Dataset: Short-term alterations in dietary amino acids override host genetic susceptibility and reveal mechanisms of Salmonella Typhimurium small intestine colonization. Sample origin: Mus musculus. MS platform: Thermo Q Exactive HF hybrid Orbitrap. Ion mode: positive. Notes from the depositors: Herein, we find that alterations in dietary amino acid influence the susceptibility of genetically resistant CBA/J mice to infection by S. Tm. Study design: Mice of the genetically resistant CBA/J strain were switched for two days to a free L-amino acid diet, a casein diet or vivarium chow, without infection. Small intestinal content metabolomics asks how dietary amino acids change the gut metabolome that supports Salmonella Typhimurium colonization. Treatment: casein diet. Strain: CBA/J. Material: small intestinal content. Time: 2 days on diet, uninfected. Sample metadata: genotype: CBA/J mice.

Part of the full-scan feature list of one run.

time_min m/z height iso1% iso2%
6.13 162.0501 6.0e5 - -
6.13 347.0946 1.7e6 10 2
6.13 722.3152 9.3e5 37 -
6.13 162.1124 7.4e5 - -
6.13 245.0743 7.4e5 8 -
6.13 226.0450 6.6e5 9 -
6.13 70.0651 6.0e5 - -
6.13 229.1546 5.3e5 13 -
6.14 162.0501 1.3e6 6 -
6.15 182.0812 2.0e6 - -
6.16 298.0248 4.6e5 8 -
6.16 138.0550 4.2e5 8 -
6.17 158.9640 6.6e5 - -
6.18 187.1077 7.2e5 15 -
6.19 165.1313 1.8e6 8 -
6.19 173.1732 6.0e5 - -
6.19 351.2639 3.5e5 - -
6.19 771.9205 3.3e5 - -
6.19 170.1627 9.6e5 - -
6.20 162.1124 2.4e6 8 -
6.20 70.0652 1.9e6 - -
6.20 171.1738 5.6e5 - -
6.20 70.0651 2.2e6 - -
6.21 296.0092 3.5e6 9 -
6.21 118.0861 1.6e6 - -
6.21 228.0218 1.4e6 8 -
6.21 431.9839 8.9e5 - -
6.21 261.1382 4.9e5 - -
6.21 635.9459 4.7e5 - -
6.22 172.1750 3.5e5 - -
6.22 72.0808 3.7e5 - -
6.23 118.0862 1.3e6 - -
6.23 117.0738 2.6e6 - -
6.23 499.9713 8.1e5 - -
6.23 567.9587 5.1e5 - -
6.24 703.9333 3.6e5 - -
6.24 702.8630 2.7e6 12 -
6.24 363.9964 9.1e5 - -
6.24 126.0219 9.0e5 - -
6.25 634.8757 3.1e6 10 5
